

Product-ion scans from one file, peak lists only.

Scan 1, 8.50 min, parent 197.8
(62.0 31)
(104.0 24)
(113.0 14)
(160.8 26)
(162.8 67)
(197.8 100)

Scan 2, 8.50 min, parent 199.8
(193.8 5)
(195.8 80)
(197.8 100)
(199.8 49)

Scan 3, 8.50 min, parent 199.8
(62.0 3)
(114.9 3)
(115.9 21)
(162.8 51)
(164.8 45)
(199.8 100)
(199.8 9)

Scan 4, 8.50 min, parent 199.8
(62.0 11)
(114.9 3)
(115.9 22)
(162.8 49)
(164.8 43)
(199.8 100)
(199.8 12)

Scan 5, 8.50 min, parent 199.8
(114.9 8)
(115.9 100)
(162.8 30)
(164.8 27)
(182.9 6)
(199.8 66)
(199.9 10)
(199.9 8)

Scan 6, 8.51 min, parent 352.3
(57.1 3)
(59.0 16)
(61.0 10)
(71.1 4)
(73.0 17)
(75.0 25)
(77.0 20)
(79.0 5)
(83.1 4)
(91.1 29)
(93.0 38)
(97.1 6)
(105.1 12)
(111.1 4)
(116.1 4)
(119.1 5)
(133.1 4)
(145.1 6)
(147.1 3)
(329.3 100)
(352.3 80)

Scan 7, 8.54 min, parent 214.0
(88.1 9)
(89.5 8)
(98.5 22)
(101.1 32)
(108.0 9)
(110.0 100)
(111.0 27)
(112.0 10)
(116.1 8)
(136.0 18)
(139.0 9)
(140.0 15)
(145.0 63)
(147.0 28)
(155.0 14)
(171.1 11)
(173.0 26)
(175.0 8)
(183.0 37)
(200.0 11)
(205.0 17)
(214.0 17)

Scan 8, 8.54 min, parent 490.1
(162.8 6)
(453.2 3)
(455.2 7)
(490.1 100)

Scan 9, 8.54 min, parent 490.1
(162.8 6)
(453.2 4)
(455.2 8)
(490.1 100)

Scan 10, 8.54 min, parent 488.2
(160.8 7)
(453.2 11)
(488.0 2)
(488.2 100)

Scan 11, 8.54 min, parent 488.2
(160.8 7)
(453.2 12)
(488.2 100)

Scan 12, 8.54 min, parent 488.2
(160.8 6)
(453.2 11)
(488.0 3)
(488.2 100)

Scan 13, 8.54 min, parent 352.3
(57.1 4)
(59.0 17)
(61.0 11)
(69.1 4)
(71.1 4)
(73.0 18)
(75.0 27)
(77.0 21)
(79.0 5)
(83.1 4)
(91.1 31)
(93.0 44)
(97.1 7)
(105.1 13)
(111.1 5)
(116.1 5)
(119.1 7)
(133.1 5)
(145.1 7)
(329.3 100)
(352.3 73)

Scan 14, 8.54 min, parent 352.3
(59.0 16)
(61.0 10)
(69.1 4)
(71.1 5)
(73.0 17)
(75.0 26)
(77.0 21)
(79.0 5)
(83.1 4)
(91.1 30)
(93.0 42)
(97.1 7)
(105.1 13)
(111.1 4)
(116.1 4)
(119.1 6)
(133.1 4)
(145.1 7)
(147.1 4)
(329.3 100)
(352.3 72)

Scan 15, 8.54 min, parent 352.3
(59.0 17)
(61.0 11)
(73.0 18)
(75.0 28)
(77.0 21)
(91.1 32)
(93.0 43)
(105.1 14)
(145.1 8)
(329.3 100)
(352.3 72)

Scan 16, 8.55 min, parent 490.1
(162.8 6)
(453.2 3)
(455.2 8)
(490.1 100)

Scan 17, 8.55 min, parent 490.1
(162.8 5)
(453.2 3)
(455.2 7)
(490.1 100)

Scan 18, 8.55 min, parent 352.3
(59.0 16)
(61.0 12)
(73.0 18)
(75.0 29)
(77.0 22)
(91.1 31)
(93.0 44)
(97.1 7)
(105.1 13)
(329.3 100)
(352.3 72)

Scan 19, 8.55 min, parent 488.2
(160.8 3)
(453.2 5)
(488.0 2)
(488.2 100)

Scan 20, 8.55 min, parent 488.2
(160.8 8)
(453.2 13)
(488.2 100)

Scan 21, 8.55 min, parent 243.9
(62.0 100)
(197.9 47)
(243.9 74)

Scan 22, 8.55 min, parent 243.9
(62.0 100)
(197.9 48)
(243.9 82)

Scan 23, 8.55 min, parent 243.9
(62.0 100)
(197.9 46)
(243.9 80)

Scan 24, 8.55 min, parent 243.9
(62.0 100)
(197.9 48)
(243.9 76)

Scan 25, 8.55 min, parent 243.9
(62.0 100)
(197.9 46)
(243.9 72)

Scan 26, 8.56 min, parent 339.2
(243.9 100)
(245.9 39)
(247.9 4)
(337.2 13)
(339.2 27)

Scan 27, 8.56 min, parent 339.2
(183.0 4)
(255.0 1)
(339.0 2)
(339.2 100)

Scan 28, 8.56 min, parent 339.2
(147.0 1)
(183.0 1)
(255.0 1)
(339.0 2)
(339.2 100)

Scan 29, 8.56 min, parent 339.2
(339.0 4)
(339.2 100)

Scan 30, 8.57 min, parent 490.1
(160.8 21)
(162.8 19)
(486.2 7)
(488.1 100)
(490.1 96)

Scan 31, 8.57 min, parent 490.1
(162.8 6)
(453.2 3)
(455.2 7)
(490.0 3)
(490.1 100)

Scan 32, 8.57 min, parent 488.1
(160.8 8)
(453.2 11)
(488.2 100)

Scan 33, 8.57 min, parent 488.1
(160.8 6)
(453.2 10)
(488.2 100)

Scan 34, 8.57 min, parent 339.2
(183.0 5)
(255.0 1)
(339.0 1)
(339.2 100)

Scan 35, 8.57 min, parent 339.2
(255.0 4)
(339.0 5)
(339.2 100)

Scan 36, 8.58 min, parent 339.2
(147.0 1)
(183.0 4)
(255.0 1)
(339.0 2)
(339.2 100)

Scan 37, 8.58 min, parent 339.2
(183.0 1)
(255.0 1)
(339.0 2)
(339.2 100)

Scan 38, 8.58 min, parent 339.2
(339.0 4)
(339.2 100)

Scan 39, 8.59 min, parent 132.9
(132.9 100)

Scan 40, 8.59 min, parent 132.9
(115.9 100)
(132.9 25)
(132.9 26)
(132.9 10)

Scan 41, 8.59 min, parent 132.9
(115.9 100)
(132.9 58)
(132.9 28)
(132.9 9)

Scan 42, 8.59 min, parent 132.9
(115.9 100)
(132.9 83)
(132.9 33)
(132.9 9)

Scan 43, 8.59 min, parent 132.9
(115.9 100)
(132.9 45)
(132.9 34)
(132.9 10)

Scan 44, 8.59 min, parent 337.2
(337.2 100)

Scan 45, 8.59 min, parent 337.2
(97.0 9)
(109.0 2)
(317.0 4)
(337.0 27)
(337.2 100)

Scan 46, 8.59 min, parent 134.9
(99.9 2)
(117.9 1)
(134.9 7)
(134.9 100)

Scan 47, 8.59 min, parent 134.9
(99.9 2)
(117.9 1)
(134.9 10)
(134.9 100)

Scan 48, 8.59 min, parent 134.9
(99.9 2)
(117.9 1)
(134.9 14)
(134.9 100)

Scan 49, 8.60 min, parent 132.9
(115.9 100)
(132.9 22)
(132.9 25)
(132.9 10)

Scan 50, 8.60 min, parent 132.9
(115.9 100)
(132.9 54)
(132.9 31)
(132.9 10)

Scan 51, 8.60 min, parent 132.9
(115.9 100)
(132.9 88)
(132.9 31)
(132.9 9)

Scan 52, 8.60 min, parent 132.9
(115.9 100)
(132.9 45)
(132.9 29)
(132.9 10)

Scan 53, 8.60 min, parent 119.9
(62.0 100)

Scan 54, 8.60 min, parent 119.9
(62.0 100)
(119.9 3)

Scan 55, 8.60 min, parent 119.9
(62.0 100)
(119.9 5)
(119.9 4)
(119.9 5)

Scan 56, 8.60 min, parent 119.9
(62.0 100)
(119.9 5)
(119.9 6)

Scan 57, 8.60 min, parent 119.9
(62.0 100)
(119.9 12)
(119.9 7)

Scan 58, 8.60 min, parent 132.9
(115.9 100)
(132.9 24)
(132.9 25)
(132.9 10)

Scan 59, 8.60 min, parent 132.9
(115.9 100)
(132.9 53)
(132.9 29)
(132.9 10)

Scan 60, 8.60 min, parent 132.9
(115.9 100)
(132.9 76)
(132.9 34)
(132.9 10)

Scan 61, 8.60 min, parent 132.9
(115.9 100)
(132.9 43)
(132.9 32)
(132.9 10)

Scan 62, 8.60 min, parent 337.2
(97.0 7)
(109.0 1)
(317.0 3)
(337.0 24)
(337.2 100)

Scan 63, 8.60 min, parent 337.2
(97.0 8)
(109.0 2)
(317.0 5)
(337.0 34)
(337.2 100)
